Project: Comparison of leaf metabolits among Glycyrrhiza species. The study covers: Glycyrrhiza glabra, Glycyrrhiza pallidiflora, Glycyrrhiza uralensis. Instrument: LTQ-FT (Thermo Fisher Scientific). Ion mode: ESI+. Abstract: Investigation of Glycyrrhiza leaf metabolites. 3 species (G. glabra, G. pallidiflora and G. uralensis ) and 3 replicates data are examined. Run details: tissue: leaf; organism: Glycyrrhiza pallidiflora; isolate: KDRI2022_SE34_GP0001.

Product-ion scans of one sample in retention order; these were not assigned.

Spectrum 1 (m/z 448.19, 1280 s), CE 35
[259.16,999]
[301.19,684]
[284.15,489]
[406.17,474]
[430.18,444]
[319.16,313]
[431.19,117]
[302.13,84]
[277.28,84]
[388.22,76]
[402.27,51]
[413.08,45]

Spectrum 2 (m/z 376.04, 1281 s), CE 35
[307.97,999]

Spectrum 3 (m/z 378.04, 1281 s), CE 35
[309.97,999]

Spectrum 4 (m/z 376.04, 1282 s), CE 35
[307.95,999]

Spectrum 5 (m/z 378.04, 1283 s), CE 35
[309.96,999]

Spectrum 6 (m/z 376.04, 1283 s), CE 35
[307.96,999]

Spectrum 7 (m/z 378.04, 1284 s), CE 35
[309.95,999]

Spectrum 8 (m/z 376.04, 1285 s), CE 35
[307.97,999]

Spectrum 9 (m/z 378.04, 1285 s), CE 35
[309.97,999]

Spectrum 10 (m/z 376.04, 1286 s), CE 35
[307.96,999]

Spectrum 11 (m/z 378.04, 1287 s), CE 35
[309.97,999]

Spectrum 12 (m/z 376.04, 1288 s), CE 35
[307.98,999]

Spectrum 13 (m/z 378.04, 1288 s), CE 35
[309.97,999]

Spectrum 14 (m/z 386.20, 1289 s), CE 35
[294.95,999]
[343.16,540]
[368.77,475]
[258.72,349]
[296.12,234]
[236.95,208]
[115.08,82]
[206.88,77]
[368.07,77]
[305.16,65]
[162.86,40]
[301.22,37]
[240.93,36]
[254.12,36]
[236.24,31]
[225.24,30]
[223.10,29]
[132.98,27]
[320.10,27]
[274.19,27]
[342.10,23]
[149.98,21]

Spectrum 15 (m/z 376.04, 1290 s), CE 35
[307.98,999]

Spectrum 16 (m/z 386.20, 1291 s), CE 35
[294.91,999]
[343.14,863]
[368.83,524]
[258.89,265]
[236.92,203]
[296.10,189]
[367.86,89]
[206.84,76]
[115.00,65]
[305.05,62]
[301.20,49]
[240.96,37]
[163.05,37]
[325.15,34]
[258.13,33]
[227.11,33]
[274.15,32]
[133.08,31]
[223.11,28]
[225.20,23]
[150.19,22]
[253.94,21]

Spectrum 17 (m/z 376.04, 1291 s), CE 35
[307.94,999]

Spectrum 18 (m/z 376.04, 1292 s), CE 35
[307.98,999]

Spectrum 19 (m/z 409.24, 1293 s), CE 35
[247.08,999]
[391.03,222]
[229.03,84]
[233.13,81]
[365.23,52]
[287.15,49]
[199.13,48]
[275.13,39]
[185.09,27]
[211.13,21]

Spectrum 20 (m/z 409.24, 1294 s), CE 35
[247.04,999]
[391.04,236]
[233.04,133]
[287.15,97]
[199.13,81]
[365.15,78]
[229.10,71]
[275.11,51]
[342.65,41]
[185.11,30]
[276.17,27]
[399.72,26]
[257.19,24]
[318.53,21]
[211.10,20]
[283.17,20]

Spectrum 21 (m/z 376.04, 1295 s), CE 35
[307.97,999]

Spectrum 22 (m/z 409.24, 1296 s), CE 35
[247.11,999]
[287.09,368]
[391.16,367]
[233.09,332]
[199.05,230]
[257.09,129]
[229.13,101]
[299.16,87]
[365.13,71]
[283.23,65]
[342.47,57]
[271.16,49]
[399.79,41]
[275.12,40]
[215.16,40]
[245.09,38]
[276.17,34]
[371.76,27]
[211.12,25]
[327.75,25]
[349.00,24]
[277.17,20]

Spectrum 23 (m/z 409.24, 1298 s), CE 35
[247.08,999]
[287.08,811]
[233.02,613]
[391.18,420]
[199.05,369]
[257.05,229]
[299.09,146]
[283.16,136]
[342.79,124]
[399.71,92]
[271.13,89]
[215.07,89]
[365.20,79]
[245.10,76]
[229.13,72]
[259.21,47]
[367.13,40]
[284.99,40]
[275.25,32]
[333.44,28]
[371.70,27]
[185.16,26]

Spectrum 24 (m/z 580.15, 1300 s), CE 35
[428.11,999]
[410.12,772]
[427.01,658]
[409.12,468]
[291.13,404]
[292.14,348]
[247.09,275]
[301.14,234]
[289.05,233]
[290.09,186]
[302.12,180]
[248.19,154]
[412.22,145]
[275.03,128]
[271.10,103]
[411.15,95]
[259.09,89]
[272.06,76]
[276.16,74]
[303.23,73]
[562.01,69]
[260.19,63]

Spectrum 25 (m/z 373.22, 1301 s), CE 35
[193.15,999]
[337.16,739]
[211.12,709]
[355.19,519]
[109.11,386]
[253.17,242]
[319.21,240]
[234.99,237]
[295.22,140]
[217.21,95]
[137.18,94]
[175.19,32]
[277.21,25]
[155.12,23]
[281.20,22]

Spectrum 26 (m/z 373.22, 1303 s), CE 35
[193.16,999]
[337.26,729]
[211.20,654]
[355.15,533]
[109.17,381]
[235.03,257]
[319.14,248]
[253.07,231]
[295.23,130]
[217.18,86]
[137.20,85]
[155.15,36]
[277.12,32]
[175.26,25]
[165.22,22]
[123.12,22]

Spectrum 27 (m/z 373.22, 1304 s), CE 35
[193.15,999]
[337.17,763]
[211.10,690]
[355.13,521]
[109.21,357]
[253.08,254]
[234.99,251]
[319.22,229]
[295.15,149]
[217.24,97]
[137.18,94]
[155.13,35]
[165.25,30]
[304.14,27]
[329.21,25]
[281.17,24]
[277.14,23]
[301.21,21]

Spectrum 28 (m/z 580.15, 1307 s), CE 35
[428.03,999]
[427.04,896]
[410.12,757]
[409.11,581]
[291.09,495]
[292.11,366]
[247.08,309]
[301.03,270]
[289.07,264]
[302.09,183]
[290.08,177]
[412.17,162]
[248.09,162]
[275.05,119]
[411.13,116]
[271.07,109]
[259.09,95]
[303.11,87]
[562.01,85]
[276.16,80]
[272.16,80]
[436.20,61]

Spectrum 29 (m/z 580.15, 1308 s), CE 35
[428.12,999]
[427.05,888]
[410.12,764]
[409.10,612]
[291.10,505]
[292.17,312]
[247.11,309]
[301.04,295]
[289.08,284]
[302.09,160]
[412.23,158]
[290.10,143]
[411.16,139]
[248.17,137]
[275.07,131]
[271.09,122]
[303.20,102]
[259.14,99]
[272.11,85]
[304.19,83]
[276.08,63]
[562.17,63]

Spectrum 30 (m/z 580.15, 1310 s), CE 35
[428.03,999]
[410.14,702]
[427.05,693]
[409.15,532]
[291.08,420]
[292.10,336]
[247.11,264]
[301.00,260]
[289.10,218]
[290.07,179]
[302.05,173]
[248.13,141]
[275.11,126]
[412.13,126]
[411.17,104]
[303.14,99]
[259.10,97]
[271.10,85]
[272.14,75]
[276.16,67]
[288.26,56]
[562.15,56]

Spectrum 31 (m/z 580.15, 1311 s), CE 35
[428.09,999]
[427.01,949]
[410.12,802]
[409.10,678]
[291.13,544]
[247.11,348]
[301.02,324]
[292.21,293]
[289.11,291]
[302.08,192]
[290.10,161]
[412.12,153]
[248.19,146]
[275.10,129]
[411.16,129]
[271.11,127]
[259.07,113]
[303.15,112]
[276.16,87]
[562.08,79]
[260.16,65]
[304.23,60]

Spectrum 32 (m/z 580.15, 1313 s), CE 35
[428.05,999]
[410.14,760]
[427.05,735]
[409.12,501]
[291.12,444]
[292.13,328]
[247.11,268]
[289.09,208]
[301.14,207]
[302.12,184]
[290.10,168]
[412.22,151]
[248.22,145]
[275.11,108]
[271.11,105]
[411.15,105]
[259.03,99]
[276.08,80]
[272.10,78]
[303.14,76]
[304.14,67]
[562.15,65]

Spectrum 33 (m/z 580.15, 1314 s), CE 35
[428.05,999]
[427.03,730]
[410.13,728]
[409.13,597]
[291.09,442]
[292.15,333]
[247.10,276]
[301.10,221]
[289.08,211]
[290.07,161]
[412.11,157]
[302.10,156]
[248.16,133]
[411.20,118]
[275.10,113]
[271.11,106]
[259.05,105]
[303.13,89]
[562.13,87]
[276.16,77]
[272.14,75]
[304.19,53]

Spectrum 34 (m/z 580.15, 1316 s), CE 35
[428.02,999]
[410.13,739]
[427.01,683]
[409.13,473]
[291.08,464]
[292.14,345]
[247.12,273]
[301.06,230]
[289.08,189]
[290.08,171]
[302.10,158]
[412.19,145]
[248.12,141]
[274.95,138]
[271.11,111]
[411.19,89]
[276.16,75]
[303.15,73]
[272.19,70]
[259.12,68]
[562.10,62]
[304.19,60]

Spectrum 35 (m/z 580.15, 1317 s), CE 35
[428.05,999]
[410.08,789]
[427.05,657]
[291.10,469]
[409.09,452]
[292.11,375]
[247.10,246]
[289.09,214]
[302.07,191]
[301.07,183]
[248.17,181]
[290.04,173]
[412.22,150]
[275.08,106]
[271.10,97]
[303.07,97]
[272.17,86]
[259.10,85]
[562.14,85]
[411.06,79]
[276.15,78]
[288.29,67]

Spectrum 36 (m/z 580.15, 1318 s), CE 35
[428.05,999]
[410.11,712]
[427.04,463]
[291.09,407]
[409.11,393]
[292.08,366]
[247.11,264]
[301.04,223]
[289.14,213]
[302.12,178]
[290.11,146]
[412.09,129]
[248.15,112]
[275.04,105]
[271.13,90]
[276.15,81]
[411.16,77]
[259.07,76]
[303.11,76]
[272.17,68]
[562.18,68]
[304.23,56]

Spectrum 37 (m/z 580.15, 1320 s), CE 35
[427.06,999]
[428.03,814]
[409.12,751]
[410.10,694]
[291.10,502]
[247.14,339]
[301.05,269]
[292.17,259]
[289.13,242]
[411.16,141]
[290.10,134]
[275.08,131]
[248.14,130]
[412.20,129]
[302.07,122]
[271.12,117]
[303.12,107]
[259.13,98]
[562.10,73]
[272.13,65]
[453.02,60]
[304.13,58]

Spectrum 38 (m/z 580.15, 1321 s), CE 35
[427.05,999]
[428.02,795]
[409.13,619]
[410.11,595]
[291.14,495]
[247.07,285]
[289.14,234]
[292.21,231]
[301.12,223]
[302.11,131]
[411.18,130]
[275.14,127]
[248.10,127]
[271.11,113]
[303.14,107]
[290.09,105]
[412.20,104]
[259.08,99]
[276.12,67]
[287.02,58]
[562.19,54]
[561.06,51]

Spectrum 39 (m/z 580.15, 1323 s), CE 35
[428.06,999]
[427.07,774]
[410.12,701]
[409.16,588]
[291.11,493]
[247.09,286]
[292.12,283]
[301.13,229]
[289.07,216]
[302.10,164]
[290.06,148]
[248.16,136]
[412.13,131]
[275.11,119]
[411.14,110]
[271.10,96]
[259.09,84]
[304.14,80]
[260.13,73]
[276.04,73]
[272.10,73]
[303.15,72]

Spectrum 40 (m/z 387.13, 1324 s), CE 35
[343.18,999]
[301.27,54]
[227.07,32]
[369.20,31]
[325.16,26]

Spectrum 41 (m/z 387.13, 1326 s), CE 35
[343.16,999]
[301.15,56]
[369.19,35]
[227.11,31]
[325.20,28]

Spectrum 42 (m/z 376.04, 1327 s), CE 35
[307.96,999]

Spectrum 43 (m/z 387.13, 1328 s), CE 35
[343.18,999]
[301.24,53]
[227.07,36]
[369.16,33]
[325.17,23]

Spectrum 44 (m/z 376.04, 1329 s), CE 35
[307.97,999]

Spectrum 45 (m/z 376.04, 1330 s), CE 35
[307.98,999]

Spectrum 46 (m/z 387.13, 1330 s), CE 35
[343.15,999]
[301.23,53]
[369.20,33]
[227.17,33]
[325.15,27]
[203.12,22]

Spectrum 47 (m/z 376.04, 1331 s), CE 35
[307.96,999]

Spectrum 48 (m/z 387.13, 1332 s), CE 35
[343.20,999]
[301.27,53]
[227.12,37]
[369.17,33]
[203.05,29]
[325.20,26]

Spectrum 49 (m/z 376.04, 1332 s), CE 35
[307.95,999]

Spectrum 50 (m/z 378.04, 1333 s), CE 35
[309.98,999]

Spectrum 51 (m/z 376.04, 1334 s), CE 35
[307.98,999]
[147.08,23]

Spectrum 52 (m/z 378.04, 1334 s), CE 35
[309.98,999]

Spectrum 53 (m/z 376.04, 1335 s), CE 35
[307.96,999]
[147.14,25]

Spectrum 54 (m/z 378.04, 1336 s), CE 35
[309.98,999]

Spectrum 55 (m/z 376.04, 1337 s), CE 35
[307.93,999]
[147.06,28]

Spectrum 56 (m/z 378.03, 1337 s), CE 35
[309.98,999]

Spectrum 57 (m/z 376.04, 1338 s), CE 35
[307.98,999]
[147.12,29]

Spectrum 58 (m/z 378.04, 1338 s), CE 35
[309.96,999]

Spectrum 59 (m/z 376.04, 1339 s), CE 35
[307.99,999]
[147.18,24]

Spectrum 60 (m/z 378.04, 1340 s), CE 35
[309.99,999]
